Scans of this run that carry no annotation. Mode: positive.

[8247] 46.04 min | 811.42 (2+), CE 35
308.22:302|456.31:225|666.33:2015|671.68:201|679.80:1124|680.45:4804
681.50:236|691.43:239|722.82:1130|723.59:330|727.81:361|736.32:1434
736.99:9999|737.90:402|788.32:1286|788.96:617|793.60:1059|801.76:229
994.47:218|995.43:282|1065.35:270|1066.38:695|1164.52:1039|1165.48:1594
1166.53:516|1221.46:351|1222.51:795|1223.65:337

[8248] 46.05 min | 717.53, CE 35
576.35:9999

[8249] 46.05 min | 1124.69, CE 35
864.46:262|899.56:158|949.61:142|994.50:131|995.66:835|1038.68:381
1062.70:179|1065.74:1756|1066.59:9999|1067.51:139|1096.57:455|1105.72:200
1106.59:2607

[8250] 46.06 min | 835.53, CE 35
314.25:1007|492.97:2291|495.70:927|513.10:1306|513.71:884|574.10:1249
579.59:892|592.33:2754|623.41:883|626.46:981|682.49:1921|696.14:5341
738.45:1208|739.27:2363|744.79:1402|752.93:9999|774.41:945|782.89:1023
794.44:4321|795.56:1368|799.43:1025|800.50:1286|803.16:7660|809.43:929
812.23:2658|817.24:2859|818.44:914|820.84:1095

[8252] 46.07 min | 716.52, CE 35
575.48:9999

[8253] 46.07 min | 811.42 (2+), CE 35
308.17:281|456.17:234|665.72:545|666.50:1277|671.38:251|680.19:4736
681.01:1406|722.71:1243|723.37:496|727.74:330|728.45:339|736.35:2020
736.98:9999|737.90:440|788.22:1572|788.91:773|793.65:1044|994.43:353
995.39:413|1065.35:386|1066.44:762|1067.48:274|1164.62:1207|1165.54:1482
1166.53:351|1221.50:346|1222.50:892|1223.59:255

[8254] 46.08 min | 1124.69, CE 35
863.37:114|864.54:186|898.71:101|899.61:153|949.71:180|994.75:367
995.62:648|1037.82:157|1038.60:407|1062.65:158|1065.81:3569|1066.64:9999
1067.60:156|1095.81:124|1096.65:393|1105.81:646|1106.65:2461

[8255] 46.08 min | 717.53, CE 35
575.55:1621|576.41:9999

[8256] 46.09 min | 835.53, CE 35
245.33:560|427.26:782|514.04:3535|540.18:720|578.32:1517|617.81:2146
663.89:662|673.64:1297|682.13:1003|683.32:653|694.44:1039|696.00:6196
696.84:1142|722.66:2234|738.94:1649|739.60:786|752.89:9999|753.75:2873
757.41:925|776.40:666|785.86:2218|788.87:1714|794.10:3034|794.86:736
802.94:6967|812.11:715|817.71:1583|818.71:861

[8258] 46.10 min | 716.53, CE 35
575.38:9999

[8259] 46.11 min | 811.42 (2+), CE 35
308.24:334|439.19:192|666.22:1310|666.96:452|671.67:209|679.90:1731
680.54:4714|681.49:223|722.93:2398|728.01:806|728.88:291|736.76:9999
737.46:3462|788.45:2719|793.33:682|794.15:583|994.38:318|995.50:397
1065.50:381|1066.44:622|1067.49:184|1164.50:663|1165.52:1963|1166.55:580
1221.59:480|1222.55:966|1223.58:270|1359.49:195

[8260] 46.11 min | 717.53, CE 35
575.53:1376|576.38:9999

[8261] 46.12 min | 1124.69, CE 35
864.42:249|899.69:126|949.35:117|994.65:144|995.60:731|1038.58:385
1062.62:238|1065.90:1522|1066.59:9999|1067.83:140|1096.55:387|1106.62:2666

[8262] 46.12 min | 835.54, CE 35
379.48:1172|414.82:770|479.32:1235|509.24:886|553.52:1016|554.32:756
572.25:812|574.37:2715|590.15:791|632.68:677|636.34:657|654.13:898
662.51:663|682.00:1193|696.24:6821|697.00:1415|722.48:1146|739.01:991
744.21:2309|752.58:2071|753.92:970|786.33:1306|794.38:7099|799.95:1022
802.91:9999|803.77:4357|817.67:4726|821.75:1124

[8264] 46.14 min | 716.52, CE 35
575.39:9999

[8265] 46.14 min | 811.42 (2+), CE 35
308.14:261|666.36:1623|671.49:153|680.42:4372|681.50:238|691.69:150
722.98:1167|728.16:625|736.92:9999|737.87:549|780.12:157|788.51:1575
789.50:138|793.51:1003|794.34:183|801.79:235|994.67:180|995.45:252
1065.37:415|1066.43:476|1067.56:228|1137.65:142|1164.43:669|1165.54:1514
1166.50:544|1221.60:289|1222.49:862|1223.55:189

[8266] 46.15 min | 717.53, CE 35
575.61:1659|576.41:9999

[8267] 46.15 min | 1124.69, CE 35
863.57:162|864.53:251|899.49:160|949.57:175|994.78:254|995.61:746
1038.58:427|1062.69:233|1066.02:3725|1066.65:9999|1067.65:269|1096.48:506
1105.93:277|1106.62:3181|1107.70:118

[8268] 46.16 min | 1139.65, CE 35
915.54:116|1011.59:419|1053.95:103|1054.66:274|1082.52:9999|1112.58:279
1122.59:3786

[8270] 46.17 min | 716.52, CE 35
575.38:9999

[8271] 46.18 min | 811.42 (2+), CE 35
308.24:296|421.22:147|456.18:186|657.46:162|666.30:1981|680.18:4892
680.90:1504|722.99:1749|728.10:577|736.76:9999|737.49:3213|788.54:2165
793.63:1153|794.53:224|801.87:199|802.57:206|994.81:235|995.61:393
1065.53:757|1066.49:837|1067.54:166|1164.51:1004|1165.56:1732|1166.47:506
1221.64:191|1222.54:701|1223.63:422|1359.37:230

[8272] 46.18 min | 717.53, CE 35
575.54:1628|576.44:9999

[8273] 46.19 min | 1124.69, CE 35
863.53:135|864.61:196|899.49:117|949.67:115|994.93:321|995.64:545
1038.57:383|1062.81:170|1065.68:1656|1066.63:9999|1067.46:134|1096.65:371
1105.87:262|1106.61:2649

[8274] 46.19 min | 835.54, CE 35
513.82:1745|548.79:1820|553.40:2479|573.45:1094|578.28:1676|592.09:920
654.21:1061|694.54:968|696.29:9999|696.94:1557|738.90:1797|743.32:1067
752.90:5463|753.65:1396|773.79:1155|794.30:3022|794.95:1445|795.63:2459
797.08:1201|802.76:9989|803.38:4938|806.20:1919|809.21:1286|812.18:2995
817.02:1357|817.81:997|818.61:1288|826.16:2064

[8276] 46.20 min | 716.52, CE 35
575.40:9999

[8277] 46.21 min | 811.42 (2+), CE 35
308.14:266|456.17:230|457.24:220|666.18:1533|666.90:495|679.78:1433
680.43:5834|681.33:424|722.74:1461|723.38:420|727.68:329|728.48:438
736.76:9999|737.47:3159|788.41:2829|793.15:461|794.02:1133|994.58:276
995.52:341|1065.39:556|1066.49:936|1067.58:307|1164.49:854|1165.52:2112
1166.54:793|1221.58:360|1222.52:974|1223.54:340

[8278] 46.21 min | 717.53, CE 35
575.68:1830|576.49:9999

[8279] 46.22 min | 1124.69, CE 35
864.51:220|899.65:201|994.63:122|995.51:765|1038.59:419|1062.75:206
1065.97:1815|1066.63:9999|1067.68:155|1096.61:563|1106.60:3059

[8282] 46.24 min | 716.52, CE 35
575.40:9999

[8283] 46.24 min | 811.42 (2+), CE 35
308.22:384|309.21:244|665.66:247|666.29:930|666.94:489|671.57:343
679.91:1982|680.53:4316|681.39:326|722.86:1745|728.15:604|736.76:9999
737.43:3083|788.28:1983|789.10:536|793.54:888|794.25:498|994.42:200
995.39:287|1065.49:538|1066.44:641|1067.44:350|1164.56:1058|1165.54:1734
1166.53:582|1221.53:315|1222.53:825|1223.51:302

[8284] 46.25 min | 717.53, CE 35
575.50:1313|576.41:9999

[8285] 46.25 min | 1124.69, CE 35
863.48:134|864.41:198|899.67:144|994.65:329|995.60:700|1037.78:137
1038.66:385|1062.73:188|1065.65:3313|1066.62:9999|1095.83:148|1096.69:345
1105.74:768|1106.67:2457

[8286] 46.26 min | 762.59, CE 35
313.56:2895|319.08:3488|457.32:1771|458.85:2873|479.56:3130|493.29:2968
496.12:3698|504.50:2727|506.55:4614|541.02:1896|547.72:5761|553.78:3647
558.60:1950|565.60:1833|579.35:2627|590.32:4084|600.48:4917|621.15:5146
632.20:3899|676.39:7172|694.20:2009|713.66:3593|722.72:3152|726.76:9023
738.10:3940|739.45:9999|744.33:3464|745.43:1977

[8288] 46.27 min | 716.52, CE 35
575.38:9999

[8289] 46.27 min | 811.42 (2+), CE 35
308.25:316|456.17:182|556.35:178|666.32:1977|667.38:197|680.23:5258
680.94:1019|722.75:1228|723.51:431|727.74:378|728.38:261|736.77:9999
737.44:2986|788.27:1277|789.10:1388|793.63:1380|794.55:421|802.15:268
994.33:295|995.41:350|1065.53:337|1066.50:648|1164.47:893|1165.56:2193
1166.52:467|1221.57:395|1222.50:500|1223.59:256

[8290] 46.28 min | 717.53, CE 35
575.60:1660|576.43:9999

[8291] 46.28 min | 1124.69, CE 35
864.54:177|899.46:171|949.60:134|994.57:148|995.60:607|1038.64:354
1062.74:183|1066.51:9999|1067.53:113|1096.67:260|1106.58:2474

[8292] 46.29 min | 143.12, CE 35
71.42:363|73.27:156|77.44:125|86.77:180|97.41:825|98.29:183
100.25:501|101.16:165|102.19:729|107.34:110|115.28:558|117.73:222
122.46:1841|123.10:142|125.18:9999|126.02:164|130.23:197|134.01:520

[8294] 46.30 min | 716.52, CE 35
575.40:9999

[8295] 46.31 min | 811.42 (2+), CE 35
308.30:209|439.38:209|666.23:1597|667.03:267|671.63:345|680.19:4558
680.86:1383|682.79:216|722.31:377|723.04:1573|727.84:539|728.55:277
736.76:9999|737.38:2641|738.02:391|788.34:1965|789.09:670|793.25:548
793.88:564|995.38:307|1065.48:400|1066.43:660|1164.64:1045|1165.55:1910
1166.57:505|1221.68:333|1222.55:695|1223.45:246

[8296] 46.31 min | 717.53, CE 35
575.56:1378|576.42:9999

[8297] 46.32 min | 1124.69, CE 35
864.54:243|899.59:144|949.69:167|994.64:131|995.57:908|1038.64:452
1062.75:152|1066.02:3156|1066.65:9999|1067.75:104|1096.57:442|1106.57:3379

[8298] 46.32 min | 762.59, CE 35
237.10:1355|243.28:1135|251.25:1257|265.11:1975|418.93:1529|441.44:1136
480.38:1005|482.49:978|496.10:1791|497.35:2590|502.44:955|506.70:3471
515.15:1820|523.35:676|553.36:7826|568.46:944|573.06:1274|575.25:1113
596.67:2683|606.30:3056|663.56:1385|680.09:929|694.97:2502|704.46:1620
718.01:2136|726.34:1988|745.22:9999|746.90:894

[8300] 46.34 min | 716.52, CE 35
575.39:9999

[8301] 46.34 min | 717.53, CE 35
575.61:2729|576.55:9999

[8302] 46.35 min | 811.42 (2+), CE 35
308.12:270|538.42:225|666.19:1456|666.87:366|671.12:200|680.19:5322
680.93:1896|722.68:1250|723.47:625|728.05:854|729.04:215|736.44:3122
737.05:9999|788.46:2442|793.28:499|794.03:821|801.79:271|994.38:306
995.34:378|1065.50:768|1066.52:801|1137.60:195|1164.50:903|1165.51:1798
1166.50:489|1221.51:396|1222.47:889|1223.50:263

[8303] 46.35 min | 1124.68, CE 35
864.53:207|899.60:169|949.49:127|994.65:129|995.55:643|1038.00:107
1038.75:314|1062.70:115|1066.49:9999|1067.56:173|1096.61:312|1106.57:2469

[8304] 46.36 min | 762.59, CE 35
265.31:2298|388.07:4707|432.05:4438|439.52:3264|457.43:3027|472.20:2546
483.15:3857|497.30:3601|503.42:2252|504.39:9770|505.45:4502|506.51:6537
524.47:5185|559.09:7621|572.75:2395|603.68:2422|612.73:3181|618.08:6742
621.13:2868|650.86:5541|664.50:4587|713.37:4648|716.38:2817|727.58:3032
737.52:2088|740.09:7104|743.94:9999|745.23:8085

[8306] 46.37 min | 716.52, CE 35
575.36:9999

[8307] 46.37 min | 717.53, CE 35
575.53:1770|576.39:9999

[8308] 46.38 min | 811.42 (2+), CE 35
308.19:328|439.13:196|456.26:195|666.24:1345|666.93:406|680.23:5864
681.04:1561|722.96:1933|728.17:1119|728.87:263|736.75:9999|737.41:4235
788.51:1924|789.47:234|793.64:1256|794.57:362|802.12:265|994.41:365
995.48:378|1065.48:532|1066.42:930|1067.48:198|1164.49:779|1165.50:1811
1166.47:495|1221.53:345|1222.52:1165|1223.49:193

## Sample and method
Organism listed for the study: Spinacia oleracea
Acquired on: LTQ-FT (Thermo Fisher Scientific)
Sample: organism: Spinacia oleracea; cultivar: Nihon; tissue: leaf
Title: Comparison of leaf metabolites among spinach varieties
